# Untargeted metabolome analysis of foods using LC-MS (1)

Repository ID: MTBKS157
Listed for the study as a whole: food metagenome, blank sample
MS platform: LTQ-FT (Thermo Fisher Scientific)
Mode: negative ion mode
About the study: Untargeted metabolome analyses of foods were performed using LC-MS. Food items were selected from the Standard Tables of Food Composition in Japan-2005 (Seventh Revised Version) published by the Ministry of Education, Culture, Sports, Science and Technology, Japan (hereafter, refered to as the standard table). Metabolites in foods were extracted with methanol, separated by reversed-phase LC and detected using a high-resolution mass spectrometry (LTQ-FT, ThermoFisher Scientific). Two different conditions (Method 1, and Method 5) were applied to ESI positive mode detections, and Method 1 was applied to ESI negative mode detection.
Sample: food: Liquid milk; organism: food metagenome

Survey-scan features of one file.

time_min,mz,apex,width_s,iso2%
86.05,339.234,2.9e3,29,-
86.15,281.247,3.4e3,29,-
86.15,690.521,2.4e3,32,-
86.21,613.769,2.7e3,16,-
86.21,690.487,2.5e3,19,-
86.53,690.489,3.1e3,31,-
86.53,339.233,2.9e3,34,-
86.63,613.759,2.9e3,28,-
86.63,552.386,2.1e3,19,-
86.68,784.435,1.4e4,25,70
86.68,550.135,7.6e3,34,77
86.68,454.148,3.7e3,21,72
86.68,536.093,3.3e3,556,95
86.68,830.403,2.2e3,34,71
86.68,552.407,2.0e3,47,-
86.68,798.415,1.9e3,18,71
86.73,690.504,3.1e3,57,-
86.73,789.144,2.4e3,47,-
86.73,506.101,2.0e3,34,33
86.73,504.104,1.8e3,31,-
86.78,490.124,1.8e4,22,98
86.78,494.119,5.0e3,22,16
86.78,588.323,3.9e3,51,-
86.89,520.262,7.3e3,60,-
86.94,690.519,2.5e3,13,-
86.94,613.798,2.4e3,19,-
87.05,521.266,2.3e3,51,-
87.10,339.233,2.7e3,16,-
87.21,357.244,3.9e3,48,-
87.21,295.226,1.9e3,36,-
87.27,569.266,3.0e3,62,-
87.43,494.964,6.3e3,59,-
87.43,339.234,3.4e3,42,-
87.43,690.492,2.5e3,29,-
87.48,313.236,3.2e3,317,-
87.54,690.476,2.1e3,13,-
87.54,613.759,2.0e3,33,-
87.54,359.259,1.8e3,229,-
87.59,690.518,2.4e3,26,-
87.81,613.746,2.2e3,29,-
87.87,243.195,3.5e3,67,-
87.92,690.472,2.2e3,19,-
87.97,442.969,1.9e3,41,-
87.97,526.970,1.9e3,31,-
88.02,526.309,9.9e3,60,-
88.02,613.775,2.9e3,31,-
88.02,690.496,2.8e3,25,-
88.13,339.234,3.1e3,37,-
88.13,536.247,2.4e3,46,-
88.13,904.543,1.8e3,37,-
88.18,872.554,4.0e3,37,14
88.18,979.559,3.5e3,30,15
88.18,658.348,2.7e3,27,-
88.18,562.249,1.9e3,34,-
88.18,789.154,1.9e3,12,-
88.18,619.214,1.9e3,34,-
88.22,281.247,8.6e3,30,-
88.22,820.396,6.5e3,34,11
88.22,546.275,4.6e3,34,-
88.22,886.533,4.3e3,37,12
88.22,854.544,2.7e3,34,-
88.22,578.212,2.2e3,18,36
88.22,995.532,2.2e3,27,16
88.27,690.485,2.9e3,15,-
88.27,613.781,2.0e3,47,-
88.32,690.475,2.8e3,12,-
88.32,613.763,2.7e3,18,-
88.32,918.522,2.4e3,34,-
88.32,789.116,2.3e3,18,-
88.32,552.388,1.8e3,21,-
88.38,997.607,3.9e3,25,17
88.38,789.130,2.2e3,44,-
88.38,690.503,2.0e3,28,-
88.48,528.304,2.8e3,28,-
88.59,357.244,3.2e3,53,-
88.64,504.304,4.2e3,58,-
88.64,554.295,3.6e3,49,35
88.69,690.514,2.3e3,20,-
88.69,613.792,2.2e3,13,-
88.86,359.259,2.1e3,29,-
88.97,313.236,2.9e3,30,-
89.02,465.281,5.5e3,23,-
89.36,613.793,2.0e3,13,-
89.41,385.166,1.9e4,53,-
89.41,305.210,2.2e3,57,-
89.47,331.247,2.7e3,178,-
89.47,613.764,1.9e3,13,-
89.58,386.169,3.4e3,57,-
89.69,339.197,1.8e3,30,-
89.75,357.244,3.3e3,60,-
89.81,690.500,2.4e3,40,-
89.86,613.803,2.3e3,17,-
89.91,613.775,2.3e3,16,-
89.97,313.236,4.2e3,50,-
90.02,339.234,3.5e3,112,-
90.02,359.259,2.5e3,83,-
90.08,297.242,1.2e4,43,-
90.08,331.247,4.4e3,50,-
90.19,466.289,2.0e3,40,-
90.25,478.289,1.7e4,53,-
